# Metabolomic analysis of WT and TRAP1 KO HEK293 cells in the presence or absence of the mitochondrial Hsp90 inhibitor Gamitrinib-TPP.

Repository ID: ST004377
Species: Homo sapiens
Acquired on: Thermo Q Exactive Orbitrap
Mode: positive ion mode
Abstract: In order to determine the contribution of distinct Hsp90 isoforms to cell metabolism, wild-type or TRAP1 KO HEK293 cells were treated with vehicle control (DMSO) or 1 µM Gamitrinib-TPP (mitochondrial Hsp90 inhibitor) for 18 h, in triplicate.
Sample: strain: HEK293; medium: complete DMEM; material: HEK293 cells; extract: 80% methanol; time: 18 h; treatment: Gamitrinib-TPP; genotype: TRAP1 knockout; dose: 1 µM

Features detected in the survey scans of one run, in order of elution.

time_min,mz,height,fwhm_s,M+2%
2.01,452.322,3.9e4,11,-
2.01,488.358,3.8e4,11,-
2.01,832.583,3.6e4,14,-
2.01,532.384,3.5e4,13,-
2.01,395.311,3.4e4,14,-
2.01,337.258,2.9e4,10,-
2.01,354.321,2.6e4,8,-
2.01,101.095,2.6e4,9,-
2.01,153.052,2.2e4,8,-
2.01,752.515,2.1e4,10,-
2.01,468.389,1.7e4,17,-
2.03,782.569,2.2e5,13,-
2.03,396.259,1.8e5,13,-
2.03,808.584,1.6e5,11,-
2.03,472.348,1.1e5,10,-
2.03,514.322,7.7e4,13,-
2.03,414.306,6.6e4,11,-
2.03,119.085,6.3e4,8,-
2.03,352.233,5.0e4,11,-
2.03,88.569,4.5e4,13,-
2.03,576.410,4.4e4,10,-
2.03,794.604,3.8e4,13,-
2.03,343.212,3.7e4,13,-
2.03,708.489,3.0e4,10,-
2.03,512.416,2.6e4,14,-
2.03,428.322,2.6e4,9,-
2.03,570.457,2.4e4,9,-
2.03,482.405,2.3e4,33,-
2.03,752.557,2.3e4,19,-
2.03,399.251,2.3e4,10,-
2.03,397.201,2.2e4,10,-
2.03,526.431,2.1e4,22,-
2.03,830.567,2.1e4,9,-
2.03,424.363,2.0e4,11,-
2.03,614.483,1.9e4,13,-
2.03,554.175,1.6e4,11,-
2.05,470.296,2.2e5,11,-
2.05,359.240,2.1e5,14,-
2.05,784.584,1.6e5,13,-
2.05,375.214,1.3e5,14,-
2.05,806.568,8.8e4,10,-
2.05,810.599,8.1e4,13,-
2.05,780.553,6.6e4,11,-
2.05,756.553,6.4e4,14,-
2.05,310.259,5.4e4,13,-
2.05,175.133,5.4e4,11,-
2.05,488.300,5.2e4,10,-
2.05,772.584,5.1e4,13,-
2.05,458.234,4.8e4,11,-
2.05,744.553,4.6e4,15,-
2.05,768.552,4.5e4,14,-
2.05,768.589,4.1e4,10,-
2.05,410.348,4.1e4,9,-
2.05,450.379,3.7e4,11,-
2.05,754.536,3.6e4,11,-
2.05,616.390,3.5e4,11,-
2.05,143.118,3.4e4,52,-
2.05,792.588,3.0e4,13,-
2.05,518.275,3.0e4,9,-
2.05,460.269,3.0e4,10,-
2.05,474.285,2.9e4,10,-
2.05,766.536,2.9e4,13,-
2.05,834.599,2.8e4,15,-
2.05,631.409,2.4e4,11,-
2.05,455.334,2.3e4,10,-
2.05,774.598,2.3e4,11,-
2.05,558.348,2.2e4,10,-
2.05,410.275,2.1e4,6,-
2.05,400.305,2.1e4,8,-
2.05,441.208,2.1e4,9,-
2.05,840.571,1.8e4,14,-
2.05,394.352,1.8e4,11,-
2.05,380.337,1.7e4,10,-
2.05,794.567,1.7e4,15,-
2.07,473.264,2.3e5,11,-
2.07,338.217,2.0e5,11,-
2.07,281.138,1.6e5,13,-
2.07,135.080,8.8e4,9,-
2.07,730.538,8.6e4,11,-
2.07,746.568,8.1e4,14,-
2.07,280.175,8.0e4,11,-
2.07,368.228,7.7e4,10,-
2.07,103.075,7.5e4,10,-
2.07,398.311,6.3e4,13,-
2.07,119.085,5.9e4,10,-
2.07,704.522,4.1e4,13,-
2.07,904.591,3.5e4,13,-
2.07,746.604,3.2e4,13,-
2.07,446.254,3.2e4,9,-
2.07,836.615,3.1e4,14,-
2.07,706.537,2.8e4,15,-
2.07,766.573,2.7e4,15,-
2.07,724.527,2.6e4,14,-
2.07,804.552,2.6e4,6,-
2.07,744.589,2.4e4,17,-
2.07,444.332,2.4e4,10,-
2.07,438.379,2.3e4,27,-
2.07,409.175,2.0e4,8,-
2.07,389.251,1.8e4,13,-
2.07,412.254,1.6e4,10,-
2.09,404.207,1.6e5,13,-
2.09,387.193,1.3e5,13,-
2.09,404.220,7.3e4,13,-
2.09,165.091,4.5e4,11,-
2.09,294.191,4.1e4,10,-
2.09,718.537,3.3e4,15,-
2.09,187.096,3.1e4,11,-
2.09,647.458,2.3e4,16,-
2.09,422.347,1.8e4,9,-
2.09,770.566,1.8e4,9,-
2.09,84.508,1.7e4,9,-
2.09,171.101,1.5e4,45,-
2.09,129.054,1.4e4,12,-
2.11,324.202,1.8e5,11,-
2.11,387.180,1.0e5,11,-
2.11,563.308,4.7e4,10,-
2.11,263.149,4.6e4,10,-
2.11,370.280,4.1e4,13,-
2.11,252.159,2.6e4,12,-
2.11,773.587,2.5e4,15,-
2.11,435.247,2.1e4,9,-
2.11,211.144,2.0e4,31,-
2.11,568.263,2.0e4,11,-
2.11,295.117,1.5e4,8,-
2.11,176.107,1.5e4,6,-
2.13,284.185,1.4e5,11,-
2.13,256.191,4.0e4,14,-
2.13,326.254,3.9e4,15,-
2.13,188.176,2.0e4,32,-
2.13,313.212,1.9e4,10,-
2.13,213.160,1.6e4,216,-
2.15,316.212,9.8e4,13,-
2.15,356.264,4.5e4,12,-
2.15,352.321,1.6e4,26,-
2.18,312.238,6.1e4,12,-
2.18,309.227,2.7e4,14,-
2.20,298.222,1.6e5,12,-
2.20,168.077,1.4e4,33,-
2.22,268.212,3.3e4,10,-
2.22,295.211,2.0e4,10,-
2.22,115.075,1.7e4,77,-
2.22,259.152,1.7e4,5,-
2.22,181.122,1.5e4,23,-
2.24,237.170,1.3e5,12,-
2.24,703.574,7.1e4,19,-
2.24,354.336,5.2e4,8,-
2.24,342.249,3.9e4,12,-
2.24,178.035,3.5e4,10,-
2.24,279.093,3.1e4,17,-
2.24,281.196,3.1e4,13,-
2.24,99.048,2.2e4,14,-
2.24,238.144,2.2e4,16,-
2.24,267.159,1.5e4,14,-
2.24,273.168,1.4e4,9,-
2.26,254.196,9.3e4,9,-
2.26,251.185,8.3e4,13,-
2.26,701.558,3.6e4,15,-
2.26,207.159,3.2e4,12,-
2.26,225.196,2.2e4,23,-
2.26,224.186,2.0e4,10,-
2.26,123.080,1.9e4,29,-
2.26,238.120,1.9e4,9,-
2.26,214.984,1.5e4,77,-
2.28,284.207,3.6e4,9,-
2.28,273.091,2.7e4,16,-
2.28,192.138,1.6e4,21,-
2.28,328.233,1.4e4,16,-
2.31,193.144,4.6e4,24,-
2.31,134.071,1.7e4,37,-
2.31,399.248,1.6e4,10,-
2.33,240.180,7.0e4,9,-
2.33,223.154,6.4e4,12,-
2.33,151.073,3.0e4,10,-
2.33,652.411,2.9e4,13,-
2.33,648.380,2.5e4,16,-
2.33,692.406,2.3e4,13,-
2.33,152.068,2.0e4,31,-
2.33,629.385,1.5e4,17,-
2.35,98.938,7.3e4,16,-
2.35,650.396,5.0e4,18,-
2.35,672.409,4.0e4,18,-
2.35,99.049,3.8e4,14,-
2.35,98.936,3.5e4,13,-
2.35,694.422,3.5e4,17,-
2.35,738.447,2.1e4,17,-
2.35,210.170,2.1e4,21,-
2.35,85.040,1.7e4,239,-
2.35,122.060,1.6e4,250,-
2.37,520.333,7.5e4,14,-
2.37,606.369,6.2e4,16,-
2.37,564.359,6.0e4,13,-
2.37,628.382,5.8e4,16,-
2.37,584.356,4.7e4,17,-
2.37,608.385,4.0e4,16,-
2.37,196.154,3.8e4,10,-
2.37,604.354,3.2e4,13,-
2.37,716.435,2.4e4,21,-
2.39,179.128,7.1e4,9,-
2.39,291.199,5.7e4,12,-
2.39,562.343,4.0e4,17,-
